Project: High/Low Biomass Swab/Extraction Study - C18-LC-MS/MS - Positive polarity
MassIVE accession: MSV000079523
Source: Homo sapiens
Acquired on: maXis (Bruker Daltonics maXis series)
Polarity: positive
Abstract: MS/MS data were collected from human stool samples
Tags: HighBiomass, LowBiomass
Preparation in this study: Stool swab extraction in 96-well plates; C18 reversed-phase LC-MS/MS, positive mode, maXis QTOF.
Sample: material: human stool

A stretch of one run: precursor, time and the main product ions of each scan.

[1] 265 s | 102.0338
79.0176 / 86
81.0141 / 12
84.0084 / 11
84.9568 / 6
88.0235 / 100
91.0019 / 11
91.0247 / 10
97.0285 / 15
99.0155 / 24
100.0378 / 21

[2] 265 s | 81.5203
79.0189 / 100
79.5171 / 27

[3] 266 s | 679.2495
146.9277 / 3
163.0734 / 9
197.0065 / 3
235.1983 / 3
243.8878 / 3
285.8010 / 4
337.1048 / 50
338.1069 / 12
339.1042 / 5
352.7785 / 3
365.1375 / 100
366.1451 / 16
366.1802 / 3
367.1440 / 6
367.2067 / 3
446.2646 / 3
448.0177 / 3
453.8101 / 3
468.3203 / 3
473.2900 / 3
479.0341 / 4
515.2455 / 3
526.0242 / 3
560.1913 / 3
587.3060 / 3
625.0272 / 3
643.0240 / 3
652.0549 / 6

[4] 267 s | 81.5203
81.9599 / 100

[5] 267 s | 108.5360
76.9992 / 94
82.0139 / 65
86.0082 / 100
87.0012 / 97
88.0242 / 64

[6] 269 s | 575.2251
130.1062 / 14
215.0639 / 15
233.0733 / 13
261.1085 / 70
263.1130 / 14
335.1176 / 14
337.1075 / 100
338.1107 / 15
349.1935 / 15
359.2642 / 16
365.1331 / 53
365.1948 / 13
366.1346 / 25
367.1530 / 21
414.1335 / 13
429.0701 / 18
431.0904 / 15
437.0636 / 13
459.0894 / 14
491.3261 / 12
493.0782 / 13
500.9581 / 15
509.7045 / 18
513.3423 / 15
515.3307 / 14
519.3439 / 16
571.6601 / 12
572.2402 / 12

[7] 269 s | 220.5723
100.1304 / 4
102.9855 / 57
105.0314 / 100
117.1238 / 55
129.9815 / 43
143.9997 / 32
157.9425 / 37
160.9904 / 81
161.0156 / 34
162.0061 / 27
165.1209 / 39
179.1040 / 43
179.9858 / 41
182.9937 / 42
191.0083 / 37
196.9226 / 28
197.0119 / 30
197.0471 / 98
198.9506 / 12
204.0560 / 33
209.0679 / 42

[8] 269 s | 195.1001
111.0047 / 13
113.9355 / 24
127.0425 / 34
136.0728 / 100
139.0518 / 51
152.0296 / 22
152.9576 / 30
153.9354 / 32
154.1723 / 32
163.0326 / 31
170.9770 / 29
171.9554 / 27
178.9976 / 27
179.9858 / 8

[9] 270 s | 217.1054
84.9604 / 19
87.0421 / 14
105.0345 / 18
107.0851 / 3
125.9915 / 14
130.9945 / 11
135.9581 / 19
146.0733 / 14
157.0244 / 16
161.0687 / 17
168.0747 / 18
177.0399 / 16
177.1220 / 19
179.0004 / 34
180.0232 / 15
181.1213 / 13
183.0986 / 15
183.1336 / 14
184.9867 / 22
195.0504 / 31
195.9502 / 21
197.0134 / 13
199.0348 / 15
199.1078 / 2
204.0533 / 20
204.1214 / 12
215.0325 / 14
217.1029 / 100

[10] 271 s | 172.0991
81.0696 / 44
114.0878 / 100
123.0783 / 51
125.9848 / 44
126.0986 / 48
131.0537 / 56
132.0032 / 59
132.9313 / 43
136.1181 / 42
137.0592 / 34
138.0222 / 53
142.0311 / 79
143.8376 / 45
149.0584 / 42
149.9391 / 48
150.0131 / 81
151.0751 / 39
151.9978 / 57
152.9675 / 57
154.9831 / 15
155.1044 / 58
160.0736 / 40
161.0864 / 59
161.1040 / 66
169.0737 / 49
172.0999 / 51

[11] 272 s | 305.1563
82.9892 / 30
113.1327 / 39
157.0519 / 42
163.9684 / 28
169.0480 / 41
180.0980 / 36
191.9494 / 28
204.9860 / 30
213.0541 / 31
213.0948 / 25
220.0789 / 36
231.0668 / 29
232.0349 / 54
233.9833 / 40
245.0861 / 52
250.8327 / 32
259.1089 / 36
263.0860 / 52
269.1869 / 33
271.1313 / 56
280.0658 / 29
282.0123 / 25
285.1091 / 36
287.0050 / 31
287.1202 / 33
300.9608 / 28
303.1584 / 35
305.1539 / 100

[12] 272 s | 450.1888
121.0903 / 15
123.1247 / 21
167.0762 / 18
233.0779 / 15
236.9610 / 15
241.1416 / 16
255.0603 / 19
267.7535 / 18
272.0979 / 21
324.2344 / 16
332.8616 / 15
337.1024 / 100
337.9739 / 15
338.1098 / 43
359.2455 / 15
368.1331 / 21
370.1194 / 16
399.0805 / 17
401.9852 / 15
407.0522 / 23
408.0671 / 15
408.1595 / 18
408.1956 / 20
418.9790 / 21
423.1484 / 24
425.2737 / 20
432.4377 / 20
433.7328 / 21

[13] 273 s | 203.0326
97.9934 / 93
100.9898 / 41
101.0618 / 37
101.9472 / 24
105.0343 / 100
106.0385 / 48
121.0488 / 48
128.9862 / 40
130.0928 / 54
140.0807 / 41
143.9951 / 50
144.1025 / 52
158.0852 / 31
160.9780 / 40
162.0052 / 52
162.0468 / 55
163.0075 / 44
163.0278 / 35
164.0117 / 19
167.0454 / 58
170.0162 / 35
177.0163 / 16
179.9914 / 13
180.0224 / 46
183.1338 / 53
184.0902 / 43
187.0940 / 56
188.0961 / 46

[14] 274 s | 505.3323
172.0912 / 18
191.8641 / 22
250.1971 / 16
262.1131 / 16
267.1601 / 17
277.0396 / 18
284.0895 / 25
295.0747 / 15
295.2045 / 21
296.8978 / 17
297.1068 / 17
306.9749 / 19
312.9957 / 19
330.9854 / 16
336.6886 / 19
337.0853 / 16
337.1199 / 26
338.1017 / 18
341.1908 / 15
344.8066 / 20
407.0525 / 16
408.2680 / 16
420.8940 / 16
440.0954 / 16
459.0475 / 25
463.1032 / 18
467.3186 / 18
505.3346 / 100

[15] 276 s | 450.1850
99.0788 / 26
104.8685 / 26
160.9891 / 40
172.1120 / 29
207.0463 / 22
212.0888 / 24
238.9667 / 22
289.0199 / 27
302.9991 / 25
312.0711 / 29
325.0081 / 28
326.0555 / 27
333.6782 / 24
334.6704 / 28
337.0994 / 100
337.1316 / 40
338.1094 / 51
345.0391 / 26
354.9401 / 23
356.0835 / 33
359.2381 / 24
377.2988 / 24
392.7271 / 29
393.7246 / 25
399.0208 / 29
407.0596 / 27
448.2786 / 44
448.5270 / 30

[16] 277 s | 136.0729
84.9879 / 5
91.1024 / 1
92.0480 / 7
95.9298 / 4
111.9178 / 9
113.0332 / 9
117.9559 / 4
124.0439 / 10
125.9834 / 6
126.0160 / 7
136.0745 / 100

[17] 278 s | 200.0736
83.0162 / 68
91.0549 / 59
105.0309 / 71
116.9754 / 40
123.0386 / 64
137.1313 / 43
140.0476 / 55
140.9526 / 46
141.0541 / 40
144.9604 / 55
155.1044 / 54
157.9774 / 42
159.9704 / 73
160.9576 / 43
176.9709 / 38
177.9861 / 100
178.9922 / 35
179.0667 / 79
181.0810 / 36
183.1766 / 13
190.1272 / 69
200.0756 / 90

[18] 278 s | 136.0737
89.9693 / 18
94.0657 / 20
124.0493 / 52
134.0569 / 32
136.0746 / 100

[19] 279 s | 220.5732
95.0498 / 30
97.0803 / 19
105.0359 / 69
106.0384 / 26
112.9911 / 31
127.9968 / 30
130.0066 / 21
137.9615 / 20
140.1089 / 27
148.0191 / 24
155.9724 / 17
160.9869 / 38
162.9110 / 5
163.0734 / 24
181.0010 / 20
192.0926 / 26
197.0205 / 31
201.0399 / 12
209.0621 / 100
210.0697 / 47
212.9758 / 9
219.0419 / 28

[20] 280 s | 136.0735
97.9914 / 4
104.8930 / 9
115.0440 / 4
119.0556 / 3
124.0088 / 5
124.0509 / 8
131.8905 / 12
133.0534 / 23
136.0737 / 100

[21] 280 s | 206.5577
105.0340 / 79
106.0344 / 63
125.1139 / 59
126.0005 / 55
138.0620 / 36
138.1205 / 58
143.9928 / 51
144.9893 / 21
145.1043 / 51
160.8394 / 35
160.9941 / 48
161.0966 / 60
163.1091 / 47
163.9404 / 35
166.1037 / 63
167.0814 / 41
170.1096 / 41
171.0678 / 42
179.0005 / 42
179.0218 / 34
181.0733 / 50
189.1009 / 56
195.0464 / 100
195.1081 / 66
196.0506 / 33
197.0094 / 47
200.2486 / 31

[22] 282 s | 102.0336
79.0174 / 100
79.0965 / 2
84.9568 / 9
87.9981 / 11
88.0229 / 93
88.0840 / 2
88.1138 / 4
89.0194 / 10
89.0371 / 11
91.0269 / 13
91.0436 / 5
97.0286 / 28
97.1058 / 5
99.9754 / 4
100.0350 / 7

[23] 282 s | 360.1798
105.0345 / 17
133.0666 / 14
141.0967 / 11
163.0748 / 100
181.0384 / 14
198.0600 / 12
198.1635 / 11
211.0592 / 15
211.9932 / 12
232.0742 / 15
238.8684 / 15
239.0282 / 11
241.1446 / 14
242.0779 / 16
246.1191 / 11
276.0839 / 11
296.0692 / 14
300.1301 / 12
301.1478 / 13
301.2126 / 11
303.1999 / 11
312.9427 / 12
316.1056 / 13
319.1671 / 11
320.0592 / 11
328.0403 / 11
336.0248 / 10
343.1558 / 17

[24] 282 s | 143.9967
84.9574 / 100
85.0356 / 21
92.9563 / 13
97.9874 / 33
101.9792 / 22
102.0696 / 23
104.0085 / 65
121.9647 / 27
122.0188 / 32
125.0938 / 25
125.9603 / 28
125.9871 / 24
127.0426 / 25
143.9950 / 25

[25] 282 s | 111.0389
79.0182 / 59
87.0099 / 28
88.0203 / 100
89.9862 / 2
97.0078 / 22
97.0263 / 21
98.0111 / 6
98.9680 / 14
99.0127 / 32
100.0310 / 20
108.9573 / 9

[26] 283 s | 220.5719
81.0338 / 46
97.9894 / 36
101.9511 / 42
105.0335 / 66
123.1181 / 52
139.9630 / 14
143.9950 / 39
151.0678 / 60
160.9880 / 62
169.9824 / 15
170.9429 / 66
175.0063 / 41
178.9711 / 53
179.0003 / 86
180.1407 / 12
191.0468 / 53
193.1411 / 26
196.8642 / 5
198.9648 / 32
201.0962 / 75
209.0623 / 100
218.0742 / 54

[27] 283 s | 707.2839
117.0681 / 14
175.1275 / 9
211.1115 / 12
214.0857 / 13
286.1375 / 14
350.9029 / 11
355.0566 / 9
365.1365 / 100
366.1432 / 34
368.1312 / 9
389.0392 / 9
392.0659 / 10
407.0518 / 18
416.0218 / 9
416.0664 / 9
431.8387 / 10
476.9133 / 9
502.3662 / 12
514.2040 / 9
528.0831 / 12
544.1998 / 9
575.2177 / 10
617.6830 / 13
621.3450 / 10
638.0431 / 10
690.0455 / 14
690.1605 / 10
704.3561 / 15

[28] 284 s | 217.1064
99.9456 / 19
101.0618 / 16
105.0350 / 30
123.0432 / 18
125.9827 / 27
131.9750 / 14
133.9880 / 18
136.0418 / 14
136.0882 / 23
149.0756 / 12
150.0750 / 20
156.9250 / 13
158.0805 / 17
160.9896 / 38
174.0976 / 17
174.9565 / 7
179.0041 / 27
180.0155 / 30
186.0485 / 21
186.0675 / 9
194.9665 / 15
195.0486 / 24
196.1398 / 5
197.0139 / 24
204.0563 / 18
214.0974 / 7
215.0196 / 20
217.1054 / 100

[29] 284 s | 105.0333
90.0184 / 46
90.5284 / 47
102.5141 / 64
105.0365 / 100

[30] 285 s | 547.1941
112.9933 / 17
154.9908 / 14
163.0736 / 16
166.9119 / 17
171.1979 / 15
234.0885 / 15
237.8864 / 24
265.0732 / 15
289.0608 / 25
304.0525 / 16
321.2593 / 15
329.0244 / 15
337.1053 / 100
338.1102 / 16
339.9508 / 15
342.2384 / 19
349.9948 / 20
354.0085 / 15
364.8297 / 16
365.1395 / 22
400.0624 / 16
414.1342 / 16
417.1256 / 19
438.6786 / 14
465.9402 / 18
508.1760 / 20
514.4836 / 15
526.9897 / 16

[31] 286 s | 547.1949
105.0295 / 12
133.0667 / 12
155.9898 / 17
194.8581 / 14
205.0885 / 13
223.0293 / 14
233.0835 / 25
234.0746 / 12
263.0732 / 14
295.0405 / 13
309.1733 / 14
319.1956 / 13
329.0278 / 13
337.1036 / 100
338.1130 / 39
369.0912 / 14
372.9976 / 18
379.1782 / 15
386.6792 / 12
396.1745 / 16
400.0701 / 13
407.1399 / 12
482.2859 / 12
497.1346 / 13
515.0922 / 13
524.4750 / 14
535.0457 / 14
541.1612 / 13

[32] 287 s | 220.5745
95.0479 / 15
101.9170 / 19
105.0356 / 100
106.0221 / 17
106.0385 / 21
115.9757 / 22
143.1066 / 18
149.9848 / 16
155.0600 / 16
157.0170 / 31
160.9931 / 21
175.8147 / 2
179.0045 / 28
185.0599 / 21
186.0050 / 24
189.9548 / 24
197.0116 / 17
199.0770 / 24
203.2193 / 25
206.1033 / 22
208.9848 / 9
215.0233 / 16
218.0631 / 24

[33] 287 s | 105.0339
77.0342 / 33
105.0348 / 100

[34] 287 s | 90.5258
79.0170 / 32
81.0213 / 14
88.0237 / 100
88.1045 / 5

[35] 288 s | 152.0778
97.9919 / 41
101.0278 / 31
105.0356 / 47
110.0079 / 48
110.0704 / 32
110.9169 / 50
111.0132 / 47
111.0498 / 74
118.0510 / 45
120.0599 / 46
124.0508 / 73
125.0278 / 50
125.0604 / 61
128.0193 / 28
129.0632 / 98
133.0620 / 32
138.0224 / 56
138.0684 / 54
143.1708 / 23
143.9974 / 62
150.0770 / 100
152.0790 / 62

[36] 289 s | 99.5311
79.0160 / 34
80.1076 / 40
82.0176 / 24
88.0236 / 100
96.0098 / 29
97.0255 / 36

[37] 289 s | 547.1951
132.0571 / 17
156.0469 / 22
182.0645 / 19
198.9817 / 15
235.0825 / 25
249.0410 / 17
277.0263 / 22
284.8138 / 26
314.0482 / 18
331.9119 / 18
337.1043 / 100
338.1084 / 49
339.1136 / 22
341.2494 / 21
341.9402 / 16
349.0318 / 19
364.1272 / 16
370.8235 / 23
389.4207 / 22
417.8240 / 16
449.0494 / 18
472.9873 / 18
490.3752 / 19
493.7447 / 21
509.0096 / 18
539.3312 / 21
544.4685 / 15
544.7887 / 15

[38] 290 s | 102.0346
77.1127 / 11
79.0179 / 67
80.0364 / 18
88.0216 / 100
91.0285 / 11
97.0276 / 33
97.0470 / 5
100.0311 / 12

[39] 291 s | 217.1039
105.0315 / 22
129.0675 / 16
136.0718 / 13
146.9662 / 12
151.9807 / 32
158.0726 / 21
158.0926 / 16
158.9312 / 21
160.9900 / 33
170.0498 / 14
170.7922 / 11
172.1173 / 27
174.9932 / 28
175.0931 / 22
178.9951 / 15
185.0274 / 24
195.0462 / 24
195.0719 / 18
197.0120 / 19
198.0404 / 12
206.0462 / 16
206.0662 / 24
207.0578 / 17
209.0624 / 12
211.0160 / 15
211.1055 / 16
215.0204 / 15
217.1035 / 100

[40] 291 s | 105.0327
77.0359 / 66
97.9914 / 40
103.0280 / 63
105.0310 / 100

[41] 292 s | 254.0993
87.0421 / 20
95.0866 / 32
125.0938 / 22
141.1676 / 31
163.0734 / 17
172.0962 / 80
173.0967 / 16
179.0004 / 27
194.0956 / 24
194.9607 / 32
196.0199 / 36
197.0009 / 19
197.0679 / 29
213.0192 / 29
214.0011 / 22
216.1091 / 30
220.0227 / 17
221.0768 / 19
227.0976 / 32
228.1384 / 29
230.0041 / 23
230.0524 / 28
230.9640 / 16
233.1537 / 25
237.2211 / 19
239.1542 / 31
252.0874 / 36
254.1031 / 100

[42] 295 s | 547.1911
149.0609 / 24
153.0783 / 27
186.0646 / 31
221.0621 / 30
233.0753 / 33
247.7970 / 24
248.0662 / 26
337.1055 / 100
338.1121 / 53
340.9666 / 21
365.1408 / 27
387.0701 / 37
399.0804 / 25
402.9823 / 24
407.0489 / 32
407.2080 / 29
417.0765 / 23
417.2714 / 23
443.1536 / 22
450.1074 / 28
460.9918 / 24
468.0364 / 28
481.9846 / 24
505.9952 / 27
507.1989 / 24
526.9913 / 22
544.2829 / 26
545.2806 / 22

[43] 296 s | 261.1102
101.0617 / 43
121.0947 / 69
144.0005 / 91
144.9581 / 55
149.1362 / 67
160.9123 / 58
161.9809 / 78
162.0048 / 87
178.9870 / 58
186.1080 / 82
196.0115 / 75
198.0655 / 49
201.0905 / 52
203.0321 / 76
203.1001 / 70
207.2093 / 67
209.1370 / 39
214.0768 / 69
216.0594 / 90
218.9800 / 55
219.0889 / 75
230.0704 / 55
232.9564 / 69
239.0067 / 100
247.9659 / 57
252.9689 / 57
258.8275 / 37
259.1631 / 30

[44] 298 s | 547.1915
134.1606 / 42
167.1173 / 35
175.0695 / 31
182.0591 / 56
190.0370 / 36
207.0320 / 41
210.9207 / 48
212.1468 / 44
223.0293 / 34
233.0769 / 62
241.0089 / 46
261.1014 / 54
283.9387 / 41
295.2112 / 34
323.2113 / 33
337.1064 / 100
337.1849 / 37
358.9256 / 44
365.1347 / 55
380.4336 / 45
381.6678 / 34
431.1034 / 34
471.1688 / 44
496.1731 / 59
504.1722 / 41
525.8647 / 39
526.9859 / 41
538.4912 / 34

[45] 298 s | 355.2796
114.0927 / 29
132.0891 / 31
151.1118 / 36
163.0785 / 26
168.9498 / 34
179.0111 / 32
193.1246 / 28
199.0630 / 26
216.0537 / 26
223.9954 / 28
233.0719 / 55
250.1562 / 27
269.1673 / 27
276.9932 / 31
284.0694 / 28
290.9803 / 31
295.0473 / 30
302.9750 / 26
311.0289 / 27
313.2050 / 56
316.0764 / 27
317.1174 / 37
331.2096 / 37
332.1474 / 34
347.9184 / 30
353.0791 / 37
353.1819 / 29
355.2841 / 100

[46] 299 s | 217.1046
77.0377 / 13
105.0316 / 23
111.1138 / 11
117.0337 / 12
125.0227 / 17
153.0169 / 13
158.0127 / 10
160.9881 / 12
161.9912 / 13
176.0917 / 12
177.0084 / 11
177.0295 / 15
179.0058 / 13
179.0324 / 10
180.0527 / 11
186.0430 / 11
186.0837 / 14
193.0142 / 12
195.0507 / 35
195.9699 / 10
196.1007 / 11
198.0461 / 24
198.0825 / 15
201.0710 / 9
204.0528 / 13
206.9634 / 15
207.0459 / 13
217.1035 / 100

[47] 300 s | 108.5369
96.0097 / 100
106.0322 / 28
106.9453 / 47

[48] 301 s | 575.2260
111.0823 / 18
160.9905 / 14
179.1174 / 14
200.1753 / 18
233.0778 / 31
259.1055 / 15
261.1085 / 61
262.1141 / 24
269.1346 / 14
295.0437 / 17
306.9955 / 15
313.0446 / 22
317.0500 / 24
337.1043 / 100
337.9774 / 16
352.2520 / 14
365.1385 / 74
366.1415 / 19
366.1938 / 15
395.9250 / 17
415.9604 / 18
467.9373 / 15
468.0104 / 15
488.1366 / 17
492.0759 / 19
519.5642 / 15
540.5182 / 19
546.5253 / 17

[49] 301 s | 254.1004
82.0752 / 41
87.0439 / 27
95.0846 / 35
105.0314 / 34
124.9892 / 38
131.1265 / 40
133.0987 / 34
135.1225 / 39
139.1128 / 35
140.9125 / 19
141.0896 / 31
157.0344 / 31
157.0842 / 34
172.0962 / 100
173.1019 / 39
183.0987 / 39
195.0836 / 31
212.0077 / 31
212.9379 / 26
219.1006 / 23
222.9431 / 37
226.1338 / 46
237.2241 / 23
238.9329 / 37
239.9697 / 22
242.1026 / 27
243.1369 / 29
254.0999 / 74

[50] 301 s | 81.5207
78.0373 / 55
79.0176 / 100

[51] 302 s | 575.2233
83.0834 / 16
135.0486 / 15
160.9906 / 10
187.0993 / 9
210.9553 / 11
223.1689 / 10
230.0946 / 10
233.0902 / 10
235.0642 / 10
247.1058 / 10
258.9936 / 12
261.1113 / 33
276.9412 / 14
332.1872 / 10
337.1064 / 100
338.1083 / 27
365.1361 / 49
366.1325 / 10
366.2928 / 10
434.0764 / 10
477.8816 / 10
497.9593 / 12
512.1497 / 10
516.1575 / 12
525.1353 / 12
532.0651 / 12
546.0097 / 13
553.0052 / 12
